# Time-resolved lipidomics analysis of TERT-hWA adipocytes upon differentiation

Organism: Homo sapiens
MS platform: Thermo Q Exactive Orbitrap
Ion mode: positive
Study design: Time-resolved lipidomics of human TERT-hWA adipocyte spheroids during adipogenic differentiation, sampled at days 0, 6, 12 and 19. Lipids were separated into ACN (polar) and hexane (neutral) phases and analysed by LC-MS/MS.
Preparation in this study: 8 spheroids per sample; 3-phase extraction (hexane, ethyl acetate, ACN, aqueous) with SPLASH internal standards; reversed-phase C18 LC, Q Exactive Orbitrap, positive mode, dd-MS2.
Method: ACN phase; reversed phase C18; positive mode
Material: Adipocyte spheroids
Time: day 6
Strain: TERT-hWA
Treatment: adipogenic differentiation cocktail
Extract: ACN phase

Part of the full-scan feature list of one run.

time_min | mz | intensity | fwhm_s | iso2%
6.17 | 777.8126 | 3.4e4 | 61 | -
6.22 | 313.2355 | 2.8e4 | 16 | -
6.26 | 730.2457 | 1.1e5 | 16 | -
6.26 | 522.3116 | 8.9e4 | 51 | -
6.26 | 640.8342 | 7.7e4 | 275 | -
6.26 | 376.3423 | 4.0e4 | 51 | -
6.26 | 271.2270 | 3.5e4 | 56 | -
6.26 | 964.7858 | 3.0e4 | 24 | -
6.30 | 967.5913 | 1.1e5 | 21 | -
6.30 | 684.5630 | 9.8e4 | 11 | -
6.30 | 990.6676 | 5.8e4 | 13 | -
6.30 | 434.3847 | 3.1e4 | 19 | -
6.35 | 536.4526 | 3.4e4 | 21 | -
6.35 | 352.2483 | 2.9e4 | 24 | -
6.35 | 288.9555 | 2.8e4 | 29 | -
6.35 | 369.1890 | 2.7e4 | 19 | -
6.35 | 316.2848 | 2.6e4 | 27 | -
6.39 | 682.8067 | 7.4e4 | 361 | -
6.39 | 831.5754 | 6.1e4 | 61 | -
6.39 | 482.3245 | 3.9e4 | 35 | -
6.39 | 348.9905 | 3.4e4 | 24 | -
6.39 | 564.8145 | 3.3e4 | 48 | -
6.44 | 572.8470 | 1.0e5 | 369 | -
6.44 | 640.5364 | 9.5e4 | 11 | -
6.48 | 273.1389 | 3.6e4 | 243 | -
6.53 | 531.3115 | 1.4e5 | 11 | -
6.53 | 596.5104 | 9.3e4 | 13 | -
6.53 | 327.3819 | 3.0e4 | 51 | -
6.53 | 411.1725 | 2.8e4 | 48 | -
6.61 | 470.3638 | 1.4e5 | 45 | -
6.61 | 604.4499 | 1.2e5 | 11 | -
6.61 | 425.3057 | 1.1e5 | 45 | -
6.61 | 468.8154 | 4.2e4 | 302 | -
6.61 | 257.1365 | 3.5e4 | 32 | -
6.66 | 772.5487 | 3.3e4 | 42 | -
6.66 | 364.8105 | 3.0e4 | 53 | -
6.66 | 390.3589 | 2.9e4 | 24 | -
6.70 | 552.4842 | 1.1e5 | 11 | -
6.70 | 271.0330 | 6.2e4 | 238 | -
6.70 | 276.1808 | 3.4e4 | 246 | -
6.70 | 344.2072 | 3.4e4 | 64 | -
6.70 | 820.7797 | 3.0e4 | 29 | -
6.70 | 290.1600 | 3.0e4 | 50 | -
6.75 | 698.7921 | 5.6e4 | 390 | -
6.75 | 313.2356 | 3.3e4 | 24 | -
6.75 | 257.0997 | 3.0e4 | 27 | -
6.79 | 535.3994 | 3.1e4 | 21 | -
6.79 | 399.3474 | 2.8e4 | 19 | -
6.84 | 508.4579 | 1.1e5 | 19 | -
6.88 | 350.8224 | 2.8e4 | 24 | -
6.92 | 471.2878 | 1.5e5 | 37 | -
6.92 | 360.3239 | 1.1e5 | 11 | -
6.92 | 322.2954 | 3.4e4 | 157 | -
6.97 | 326.3420 | 1.0e5 | 53 | -
6.97 | 268.1546 | 4.0e4 | 302 | -
6.97 | 489.8765 | 3.4e4 | 29 | -
6.97 | 295.1155 | 3.1e4 | 27 | -
7.01 | 464.4315 | 1.2e5 | 13 | -
7.01 | 494.8298 | 1.0e5 | 473 | -
7.06 | 509.3251 | 7.8e4 | 19 | -
7.06 | 292.1101 | 3.5e4 | 82 | -
7.06 | 294.1917 | 3.2e4 | 72 | -
7.06 | 352.2482 | 3.1e4 | 40 | -
7.06 | 330.1703 | 2.9e4 | 19 | -
7.06 | 278.1316 | 2.7e4 | 16 | -
7.10 | 350.2176 | 4.9e4 | 404 | -
7.10 | 348.2385 | 3.9e4 | 107 | -
7.10 | 320.2435 | 3.6e4 | 107 | -
7.10 | 445.3313 | 3.4e4 | 16 | -
7.10 | 292.2121 | 3.4e4 | 166 | -
7.10 | 374.2540 | 2.9e4 | 32 | -
7.10 | 327.3818 | 2.7e4 | 11 | -
7.14 | 580.2287 | 1.6e5 | 27 | 33
7.14 | 573.8504 | 7.1e4 | 345 | -
7.14 | 371.1014 | 4.7e4 | 29 | -
7.14 | 702.5368 | 3.6e4 | 115 | -
7.14 | 490.3888 | 3.4e4 | 11 | -
7.14 | 368.8719 | 3.4e4 | 120 | -
7.14 | 340.2120 | 3.1e4 | 82 | -
7.14 | 340.3578 | 2.9e4 | 27 | -
7.19 | 804.2645 | 7.8e4 | 11 | -
7.19 | 318.2279 | 5.9e4 | 921 | -
7.19 | 673.5284 | 5.3e4 | 21 | -
7.19 | 582.8630 | 3.1e4 | 16 | -
7.19 | 259.2055 | 3.1e4 | 80 | -
7.19 | 283.1906 | 3.0e4 | 72 | -
7.19 | 408.2604 | 2.8e4 | 35 | -
7.23 | 647.4230 | 1.6e5 | 11 | -
7.23 | 710.4908 | 1.2e5 | 8 | -
7.23 | 400.9034 | 4.0e4 | 171 | -
7.23 | 759.5027 | 3.3e4 | 24 | -
7.23 | 271.2270 | 3.3e4 | 166 | -
7.23 | 672.7780 | 2.9e4 | 58 | -
7.23 | 314.2324 | 2.7e4 | 19 | -
7.28 | 420.4052 | 1.1e5 | 35 | -
7.28 | 1138.7571 | 1.1e5 | 11 | -
7.28 | 1143.7117 | 8.9e4 | 11 | -
7.28 | 284.2071 | 3.3e4 | 27 | -
7.32 | 448.4002 | 6.5e4 | 42 | -
7.32 | 676.4917 | 5.8e4 | 21 | -
7.32 | 269.0745 | 5.3e4 | 468 | -
7.32 | 393.2882 | 4.9e4 | 42 | -
7.32 | 252.1812 | 4.0e4 | 155 | -
7.32 | 521.8490 | 2.4e4 | 24 | -
7.37 | 323.1905 | 3.6e4 | 72 | -
7.37 | 535.4556 | 2.9e4 | 16 | -
7.37 | 974.8142 | 2.9e4 | 16 | -
7.41 | 859.6068 | 1.1e5 | 40 | -
7.41 | 510.3560 | 8.1e4 | 29 | -
7.41 | 499.9051 | 5.0e4 | 311 | -
7.41 | 418.8102 | 3.2e4 | 37 | -
7.41 | 564.8148 | 3.1e4 | 45 | -
7.41 | 366.2642 | 2.9e4 | 45 | -
7.41 | 536.8786 | 2.8e4 | 19 | -
7.45 | 534.3952 | 1.1e5 | 13 | -
7.45 | 520.4370 | 1.0e5 | 45 | -
7.45 | 684.8039 | 5.0e4 | 304 | -
7.45 | 886.7690 | 3.7e4 | 133 | -
7.45 | 800.5811 | 3.6e4 | 16 | -
7.45 | 294.2642 | 3.3e4 | 104 | -
7.45 | 620.7761 | 3.0e4 | 38 | -
7.50 | 548.4681 | 1.3e5 | 40 | -
7.50 | 376.3789 | 6.3e4 | 40 | -
7.50 | 774.5647 | 3.1e4 | 35 | -
7.50 | 262.2532 | 3.0e4 | 59 | -
7.54 | 762.8204 | 4.2e4 | 230 | -
7.54 | 604.7909 | 3.3e4 | 72 | -
7.54 | 369.1891 | 3.2e4 | 61 | -
7.54 | 606.7879 | 3.1e4 | 74 | -
7.54 | 469.3639 | 2.7e4 | 27 | -
7.59 | 571.3790 | 5.1e4 | 11 | -
7.59 | 709.8256 | 4.2e4 | 214 | -
7.59 | 476.9058 | 3.3e4 | 24 | -
7.63 | 567.8922 | 3.7e4 | 251 | -
7.63 | 453.8613 | 3.2e4 | 80 | -
7.63 | 308.2073 | 2.7e4 | 48 | -
7.68 | 472.4377 | 6.6e4 | 29 | -
7.68 | 538.8003 | 3.9e4 | 160 | -
7.68 | 327.1783 | 3.2e4 | 53 | -
7.68 | 377.3266 | 3.2e4 | 32 | -
7.68 | 374.2539 | 2.8e4 | 30 | -
7.68 | 310.2009 | 2.8e4 | 24 | -
7.68 | 820.7790 | 2.8e4 | 19 | -
7.68 | 480.1586 | 2.7e4 | 21 | -
7.72 | 752.5230 | 6.6e4 | 19 | -
7.72 | 616.8163 | 5.9e4 | 364 | -
7.72 | 641.8381 | 5.3e4 | 329 | -
7.72 | 776.8072 | 4.8e4 | 262 | -
7.72 | 844.7944 | 3.4e4 | 187 | -
7.72 | 330.2281 | 2.7e4 | 21 | -
7.77 | 534.4525 | 9.4e4 | 45 | -
7.77 | 463.3192 | 8.6e4 | 46 | -
7.77 | 694.8330 | 5.7e4 | 342 | -
7.77 | 307.1903 | 5.3e4 | 43 | -
7.77 | 278.2693 | 3.6e4 | 64 | -
7.77 | 447.3797 | 3.3e4 | 27 | -
7.77 | 280.2122 | 3.3e4 | 19 | -
7.81 | 708.8208 | 6.8e4 | 385 | -
7.81 | 470.8124 | 3.8e4 | 206 | -
7.81 | 257.0997 | 3.1e4 | 45 | -
7.81 | 439.8723 | 3.1e4 | 37 | -
7.81 | 317.1362 | 3.1e4 | 40 | -
7.81 | 352.2482 | 3.0e4 | 43 | -
7.81 | 787.8414 | 2.8e4 | 37 | -
7.81 | 281.1652 | 2.7e4 | 32 | -
7.81 | 293.2884 | 2.6e4 | 13 | -
7.86 | 499.3191 | 1.4e5 | 38 | -
7.86 | 728.5232 | 6.5e4 | 48 | -
7.90 | 436.4131 | 4.7e4 | 13 | -
7.90 | 414.4313 | 4.4e4 | 16 | -
7.95 | 589.3897 | 9.8e4 | 8 | -
7.95 | 852.5606 | 8.5e4 | 11 | -
7.95 | 564.8149 | 2.4e4 | 24 | -
7.99 | 448.4365 | 5.2e4 | 32 | -
7.99 | 752.7913 | 4.0e4 | 227 | -
7.99 | 292.1100 | 3.2e4 | 67 | -
7.99 | 272.9448 | 3.0e4 | 67 | -
8.04 | 907.5318 | 5.8e4 | 11 | -
8.08 | 717.5553 | 3.3e4 | 11 | -
8.12 | 896.7978 | 5.6e4 | 294 | -
8.12 | 325.1996 | 3.2e4 | 70 | -
8.12 | 316.1756 | 3.1e4 | 83 | -
8.12 | 364.3064 | 2.9e4 | 27 | -
8.17 | 359.2541 | 5.2e4 | 479 | -
8.17 | 462.1470 | 5.1e4 | 174 | -
8.17 | 606.7879 | 3.0e4 | 46 | -
8.17 | 563.8220 | 2.9e4 | 40 | -
8.22 | 537.3562 | 1.3e5 | 22 | -
8.22 | 760.5135 | 4.1e4 | 16 | -
8.22 | 974.8149 | 3.1e4 | 38 | -
8.22 | 635.8792 | 2.7e4 | 22 | -
8.26 | 804.5542 | 1.3e5 | 24 | -
8.26 | 734.4977 | 1.2e5 | 19 | -
8.26 | 906.8269 | 5.1e4 | 174 | -
8.26 | 631.8093 | 2.9e4 | 16 | -
8.30 | 393.3394 | 5.5e4 | 22 | -
8.30 | 964.7857 | 4.0e4 | 182 | -
8.30 | 483.2913 | 3.5e4 | 16 | -
8.30 | 288.9555 | 3.3e4 | 35 | -
8.35 | 654.2476 | 1.5e5 | 16 | -
